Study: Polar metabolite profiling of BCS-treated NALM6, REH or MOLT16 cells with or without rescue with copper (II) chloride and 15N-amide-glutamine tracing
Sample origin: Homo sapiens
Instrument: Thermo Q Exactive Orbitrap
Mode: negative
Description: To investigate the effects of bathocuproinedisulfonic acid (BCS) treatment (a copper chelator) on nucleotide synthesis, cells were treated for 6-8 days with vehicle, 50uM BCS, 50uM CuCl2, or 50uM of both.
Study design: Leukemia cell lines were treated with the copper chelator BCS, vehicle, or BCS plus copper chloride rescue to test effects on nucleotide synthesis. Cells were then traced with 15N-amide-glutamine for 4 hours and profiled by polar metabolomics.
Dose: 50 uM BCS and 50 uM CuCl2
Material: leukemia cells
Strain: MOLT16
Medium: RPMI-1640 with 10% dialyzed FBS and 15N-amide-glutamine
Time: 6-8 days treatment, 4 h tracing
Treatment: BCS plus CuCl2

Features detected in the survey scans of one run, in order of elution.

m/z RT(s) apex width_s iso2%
435.079 529 3.2e5 5 -
195.052 529 3.2e5 7 -
153.032 529 3.1e5 21 -
155.001 529 2.8e5 12 -
287.041 529 2.8e5 3 -
155.036 529 2.7e5 13 -
215.057 529 2.6e5 12 -
152.037 529 2.4e5 7 -
275.014 529 2.3e5 13 -
232.066 529 2.3e5 9 -
226.049 529 2.2e5 6 -
448.123 529 2.1e5 13 -
193.009 529 2.1e5 35 -
143.037 529 2.1e5 16 -
283.265 529 2.1e5 5 -
187.023 529 2.1e5 10 -
310.067 529 2.1e5 11 -
391.090 529 2.0e5 6 -
372.023 529 2.0e5 6 -
143.110 529 1.8e5 7 -
114.021 529 1.8e5 22 -
352.057 529 1.7e5 13 -
394.987 529 1.7e5 9 -
237.062 529 1.6e5 11 -
284.042 529 1.6e5 7 -
113.001 529 1.6e5 21 -
115.042 529 1.6e5 16 -
137.026 529 1.5e5 4 -
242.177 529 1.5e5 9 -
273.073 529 1.5e5 8 -
100.041 531 3.9e5 21 -
331.089 531 3.5e5 4 -
81.046 531 2.8e5 21 -
233.067 531 2.4e5 9 -
145.010 532 6.3e5 4 -
179.021 532 3.6e5 16 -
311.063 534 2.4e6 9 -
357.068 534 4.1e5 3 -
325.042 534 2.2e5 7 -
165.050 535 4.1e5 12 -
169.016 537 2.2e6 10 -
371.019 537 1.0e6 5 -
151.005 537 9.6e5 10 -
334.078 537 7.6e5 9 -
145.010 537 6.6e5 9 -
291.073 537 6.3e5 12 -
439.090 537 5.3e5 5 -
307.048 537 4.5e5 6 -
144.970 537 4.1e5 10 -
247.046 537 3.5e5 3 -
191.038 537 2.9e5 19 -
269.015 537 2.8e5 3 -
92.048 537 2.3e5 12 -
377.054 537 2.3e5 4 -
141.021 537 2.3e5 18 -
158.995 537 1.8e5 19 -
159.031 537 1.6e5 10 -
195.812 537 1.6e5 7 -
280.029 537 1.5e5 5 -
382.068 537 1.5e5 9 -
144.032 537 1.5e5 16 -
337.042 538 2.4e6 3 3
99.009 538 2.2e6 7 -
291.036 538 1.6e6 3 -
111.010 538 1.4e6 22 -
209.031 538 1.2e6 13 -
168.014 538 1.0e6 12 -
112.990 538 7.8e5 13 -
309.047 538 7.8e5 3 -
85.030 538 7.1e5 19 -
218.031 538 6.2e5 10 -
128.001 538 4.9e5 9 -
255.993 538 4.7e5 3 -
203.021 538 4.6e5 12 -
76.970 538 4.5e5 18 -
355.052 538 3.8e5 3 -
102.020 538 3.7e5 21 -
95.980 538 3.1e5 18 -
72.993 538 3.0e5 22 -
106.997 538 2.4e5 18 -
307.031 538 2.4e5 4 -
193.036 538 2.3e5 9 -
116.985 538 2.2e5 9 -
193.025 538 2.2e5 13 -
401.058 538 2.1e5 4 -
96.978 538 2.0e5 12 -
319.031 538 2.0e5 4 -
212.003 538 1.9e5 6 -
189.005 538 1.9e5 12 -
131.000 538 1.7e5 6 -
106.042 541 1.2e6 6 -
83.025 541 1.1e6 6 -
257.982 541 9.8e5 4 -
109.042 541 8.2e5 9 -
98.025 541 4.2e5 21 -
137.037 541 3.7e5 13 -
382.080 541 3.4e5 12 -
85.005 541 3.0e5 9 -
259.985 541 2.9e5 4 -
95.025 541 2.8e5 4 -
91.030 541 2.7e5 6 -
111.022 541 2.4e5 12 -
136.042 541 2.4e5 27 -
136.053 541 2.4e5 6 -
276.988 541 2.2e5 4 -
163.075 541 2.2e5 19 -
166.016 541 2.1e5 27 -
125.037 541 2.1e5 13 -
123.058 541 2.1e5 13 -
96.009 541 2.0e5 10 -
260.993 541 2.0e5 4 -
139.025 541 1.9e5 9 -
154.064 541 1.9e5 19 -
148.995 541 1.9e5 12 -
168.044 541 1.9e5 9 -
121.042 541 1.9e5 13 -
410.960 541 1.8e5 9 -
113.037 541 1.7e5 9 -
124.053 541 1.7e5 12 -
139.053 541 1.6e5 12 -
242.177 541 1.6e5 4 -
156.014 541 1.6e5 9 -
97.041 541 1.5e5 6 -
151.053 541 1.5e5 12 -
321.081 541 1.5e5 9 -
435.079 542 9.0e5 9 12
272.089 542 3.2e5 4 -
346.056 542 2.3e5 4 -
379.033 542 2.3e5 5 -
419.065 542 1.8e5 10 -
409.099 542 1.7e5 9 -
119.037 543 1.3e6 9 -
391.033 543 1.2e6 3 -
245.031 543 1.1e6 9 -
363.038 543 8.4e5 4 -
383.048 543 7.1e5 4 -
366.057 543 4.9e5 9 -
343.042 543 4.2e5 4 -
409.044 543 4.2e5 3 -
335.063 543 4.1e5 9 -
540.055 543 4.0e5 3 -
563.949 543 3.8e5 3 -
345.028 543 3.6e5 4 -
390.037 543 3.3e5 3 -
382.966 543 3.3e5 3 -
333.028 543 3.0e5 3 -
383.986 543 2.9e5 3 -
465.070 543 2.7e5 4 -
362.042 543 2.3e5 3 -
445.044 543 1.9e5 4 -
662.103 546 1.4e6 3 -
349.059 546 8.2e5 4 -
128.050 546 8.0e5 6 -
172.959 546 6.9e5 10 -
540.055 546 5.9e5 3 -
334.078 546 5.6e5 3 -
272.089 546 4.8e5 3 -
154.949 546 4.5e5 4 -
382.081 546 4.3e5 3 -
408.060 546 4.1e5 3 -
261.062 546 4.0e5 4 -
291.073 546 3.9e5 3 -
320.063 546 3.3e5 3 -
389.035 546 3.2e5 5 -
353.054 546 2.9e5 3 -
426.070 546 2.7e5 3 -
383.065 546 2.5e5 3 -
201.042 546 2.4e5 15 -
335.063 546 2.4e5 3 -
346.057 546 2.3e5 3 -
232.926 546 2.2e5 3 -
449.075 546 2.1e5 4 -
166.055 546 2.0e5 13 -
247.046 546 1.9e5 3 -
333.069 546 1.7e5 3 -
262.057 546 1.6e5 9 -
405.029 546 1.6e5 3 -
376.041 547 3.4e5 4 -
278.999 547 1.7e5 9 -
348.063 547 1.7e5 4 -
119.037 547 1.9e6 6 -
147.064 547 4.7e5 6 -
124.009 547 4.0e5 6 -
363.039 550 2.2e6 3 -
334.047 550 2.0e6 6 -
398.957 550 1.8e6 5 -
275.014 550 1.4e6 4 -
362.994 550 1.4e6 4 -
381.049 550 1.4e6 4 -
410.961 550 1.3e6 4 -
347.044 550 1.2e6 6 -
572.994 550 1.1e6 5 -
362.042 550 9.2e5 4 -
365.976 550 7.1e5 6 -
337.060 550 6.3e5 6 -
409.044 550 5.4e5 6 -
379.033 550 4.7e5 6 -
380.065 550 4.6e5 6 -
362.055 550 4.2e5 6 -
380.053 550 3.8e5 6 -
